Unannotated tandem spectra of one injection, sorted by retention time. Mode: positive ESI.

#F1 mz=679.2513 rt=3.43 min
365.136/999
337.103/561
366.143/165
338.114/67
367.142/61
263.169/50
366.085/45
365.195/41
487.134/32
299.159/29
303.157/29
375.179/28
335.181/28
339.118/26
547.345/26
456.171/25
469.162/25
234.099/25
221.118/24
329.164/24
175.076/24
291.091/24
317.144/23
206.122/22
275.127/22
277.146/22
425.088/22
254.007/22
225.104/21
226.138/21
676.144/21
171.081/21
333.166/21
355.996/21
105.069/20
229.118/20

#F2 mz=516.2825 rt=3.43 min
305.137/999
211.170/802
516.280/596
177.104/236
233.082/201
353.122/190
306.138/187
133.085/186
307.152/150
89.057/145
193.163/140
514.302/138
307.085/131
305.089/125
337.088/123
144.082/121
353.067/116
117.090/108
166.069/108
331.179/102
210.108/98
283.183/97
221.137/92
384.118/91
514.238/91
134.097/87
258.922/85
209.148/84
211.088/84
293.133/84
375.108/81
158.965/78
305.243/77
347.119/77
175.096/75
305.060/75

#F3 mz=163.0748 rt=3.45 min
163.072/999
105.037/400
131.983/199
89.060/195
158.006/115

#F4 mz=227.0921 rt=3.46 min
121.032/999
165.055/580
149.061/368
211.101/210
145.021/195
105.031/164
209.147/162
167.107/147
157.095/142
95.083/120
163.119/112
111.048/107
121.004/103
109.097/101
204.991/101
123.026/94
209.097/94
166.064/92
106.039/83
122.032/83
218.994/81
211.083/79
98.059/33

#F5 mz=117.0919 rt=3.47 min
117.091/999
116.100/181
117.061/129
117.258/62
117.282/55

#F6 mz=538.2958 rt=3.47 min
538.288/999
325.118/528
337.098/352
254.151/335
225.118/310
233.065/297
325.201/287
177.106/274
261.083/211
221.134/206
298.139/204
327.132/196
179.049/181
365.133/179
161.118/176
95.014/164
528.326/161
467.090/156
311.185/154
410.214/151
89.054/146
205.996/146
338.107/146
453.931/146
498.463/146
340.129/143
284.038/141
421.231/141
171.010/138
229.084/136
263.059/136
455.330/136
367.124/131
257.140/128
433.934/128
505.187/128

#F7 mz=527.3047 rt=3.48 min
133.085/999
177.113/597
319.157/574
89.062/440
181.047/347
221.132/343
233.067/302
254.124/294
232.116/272
270.110/272
131.074/268
217.040/239
347.209/231
525.172/224
317.139/209
311.079/201
371.158/198
492.283/198
105.021/190
329.113/190
510.188/190
174.103/186
323.037/186
366.133/186
90.048/183
179.013/183
190.064/179
507.233/175
510.141/175
210.107/171
269.069/171
290.105/171
233.017/168
261.120/168
298.677/168
375.198/168

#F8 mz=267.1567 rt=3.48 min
267.153/999
265.144/250
135.075/215
105.039/167
194.088/162
97.065/151
149.089/134
251.130/123
110.101/116
231.095/116
249.149/116
99.048/112
187.078/112
215.006/105
247.087/103
258.990/101
249.187/97
149.053/94
243.069/94
188.066/90
178.986/77
249.123/72
262.116/70
265.225/57
215.107/35
194.966/26

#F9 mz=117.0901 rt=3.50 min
117.091/999
116.101/150

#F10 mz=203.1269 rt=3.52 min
203.125/999
185.118/94
160.075/91
121.101/88
121.065/84
139.118/82
178.987/69
95.084/68
97.065/65
105.035/63
111.107/49

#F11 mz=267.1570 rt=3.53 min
149.069/999
265.138/835
222.147/822
109.066/759
245.032/733
249.112/733
181.035/708
265.113/708
243.058/658
167.110/607
216.027/556
225.068/544
231.132/531
161.134/493
196.983/493
251.160/493
208.096/480
251.137/480
249.083/468
249.188/468
250.106/468
203.055/455
163.115/430
197.009/430
250.159/430
247.086/405
181.001/367
221.139/367
221.101/354
251.113/329

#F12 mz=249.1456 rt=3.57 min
249.144/999
79.049/86
117.072/62
129.036/59
232.127/50
231.107/49
196.979/48
215.023/46
188.075/12

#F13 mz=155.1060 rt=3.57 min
95.088/999
155.109/660
109.103/195
99.006/150
105.032/129
95.052/126
106.040/118
151.979/116
100.994/113
137.100/103
113.950/92
96.954/63
113.052/63

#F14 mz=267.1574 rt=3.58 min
267.154/999
261.128/111
105.031/101
149.062/89
265.136/89
209.123/83
170.065/77
249.147/71
211.207/67
139.076/64
206.988/62
223.206/62
249.077/61
238.108/59
151.040/53
233.181/50
165.129/49
141.099/44
222.181/38
96.089/37

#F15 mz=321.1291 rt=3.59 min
321.128/999
319.114/117
223.130/73
145.077/70
243.132/67
277.101/56
105.037/55
172.006/51
165.049/50
303.159/50
213.169/48
165.085/47
319.163/45
205.064/44
233.038/44
274.173/43
317.088/42
229.034/41
305.180/40
255.053/39
271.134/38
249.068/37
301.100/35
188.029/34
197.017/33
250.046/33
303.138/33
318.337/31
319.210/26
149.053/18

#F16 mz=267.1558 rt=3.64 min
267.153/999
263.086/267
233.164/147
125.095/135
149.093/125
249.108/120
265.139/117
148.131/112
197.016/112
221.094/107
136.125/102
179.041/100
185.140/100
245.033/100
249.218/97
251.138/97
198.027/95
236.091/87
251.205/80
206.093/65

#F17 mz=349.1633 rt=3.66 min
349.161/999
173.124/152
329.158/130
293.217/124
289.119/122
222.133/119
165.074/117
139.090/113
215.127/103
275.204/101
106.026/97
311.235/95
183.211/93
149.057/87
236.132/87
251.198/87
333.315/84
229.139/82
181.074/78
315.196/78
305.158/76
187.082/74
210.090/74
347.093/72
333.256/70
347.187/70
252.117/68
313.177/68
267.105/64
268.144/64
331.167/64
346.995/52
289.015/51
278.776/49
138.910/45
217.113/29

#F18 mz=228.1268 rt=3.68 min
149.063/999
211.104/811
209.157/500
105.034/324
163.112/284
212.099/256
173.057/220
225.061/216
121.100/208
123.050/208
95.089/204
177.051/200
211.051/192
197.019/172
207.033/148
201.159/132
209.114/120
107.050/60
152.003/48

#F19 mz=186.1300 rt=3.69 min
145.102/999
163.122/898
167.104/808
181.954/786
181.126/741
109.090/707
105.036/595
126.055/438
99.059/180

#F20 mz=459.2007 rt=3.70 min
233.080/999
249.110/786
261.110/228
133.088/216
233.015/211
441.249/180
250.125/158
429.166/151
348.156/146
382.110/144
181.120/139
234.084/134
423.184/134
457.210/134
201.121/129
193.090/127
297.102/127
337.086/127
177.119/125
87.048/122
117.092/122
343.110/122
251.101/117
249.160/115
209.037/113
389.162/113
407.145/113
219.096/110
235.091/110
285.069/110
372.987/110
390.183/108
418.860/108
315.169/103
271.219/101
277.055/98

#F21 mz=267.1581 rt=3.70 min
267.156/999
251.145/190
131.090/172
197.010/170
189.087/159
230.121/146
173.056/141
153.129/123
209.197/112
97.098/110
205.175/107
206.094/104
169.108/99
250.146/99
208.103/97
196.099/91

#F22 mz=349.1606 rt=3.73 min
349.162/999
333.186/69
188.156/53
209.083/47
347.151/46
330.151/46
157.080/43
163.072/43
105.028/41
233.070/40
347.317/38
305.169/37
161.101/36
197.020/36
347.248/34
331.195/34
248.082/32
287.099/32
307.206/30
165.078/30
333.148/28
211.083/27
333.224/27
166.082/26
211.065/26
233.120/26
333.280/23
333.303/17
148.117/15

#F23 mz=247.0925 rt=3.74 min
247.090/999
109.069/260
204.095/232
197.008/172
211.119/141
245.169/138
211.054/132
225.077/103
140.989/69

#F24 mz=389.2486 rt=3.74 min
389.248/999
217.077/723
387.216/440
387.243/323
233.072/316
264.059/211
107.053/197
357.135/194
387.156/182
249.082/171
326.104/168
370.111/161
349.144/157
171.053/154
195.096/154
337.094/152
216.061/150
303.116/150
247.085/138
147.066/136
251.051/136
278.073/133
291.081/129
161.098/126
192.039/126
204.038/122
341.131/119
191.061/117
341.213/117
168.076/112
189.085/112
213.103/112
350.980/112
353.202/112
369.130/110
369.179/110

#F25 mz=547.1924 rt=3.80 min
337.102/999
338.107/187
233.079/120
234.073/21
338.045/18
339.108/17
251.138/13
163.078/12

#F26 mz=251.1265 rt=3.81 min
248.086/999
175.107/949
229.079/662
226.869/624
235.152/624
193.123/512
218.146/449
231.085/437
225.090/325

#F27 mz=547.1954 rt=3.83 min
337.102/999
338.104/190
233.079/132
335.184/36
339.112/32
233.041/16
188.107/14
177.115/13
532.268/12
336.158/12
234.038/12
95.013/11
340.117/11
337.192/10
149.087/10

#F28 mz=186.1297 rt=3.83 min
186.133/999
163.116/790
146.102/418
181.089/331
127.101/232
181.132/217
105.035/205
125.092/198
182.129/179
182.979/133
181.034/68

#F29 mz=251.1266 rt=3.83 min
190.057/999
249.114/948
229.011/830
237.088/830
233.191/694
235.156/610
233.102/457

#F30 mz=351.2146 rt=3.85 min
351.211/999
349.189/65
193.054/59
231.100/45
230.056/45
195.089/43
347.175/40
349.103/40
335.216/39
311.035/36
164.934/36
291.098/34
316.188/34
240.080/33
314.223/32
331.069/32
313.045/31
316.207/31
349.148/31
291.119/31
175.112/30
289.050/29
281.144/27
349.245/27
333.194/25
325.089/17
333.303/11

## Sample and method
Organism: Homo sapiens
Mass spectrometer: maXis
Study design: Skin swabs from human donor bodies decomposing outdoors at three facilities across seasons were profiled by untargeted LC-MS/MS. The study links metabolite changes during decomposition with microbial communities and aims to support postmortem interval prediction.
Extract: 80% methanol
Material: skin swab
Clinical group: deceased
Treatment: decomposition of donor body outdoors
Method: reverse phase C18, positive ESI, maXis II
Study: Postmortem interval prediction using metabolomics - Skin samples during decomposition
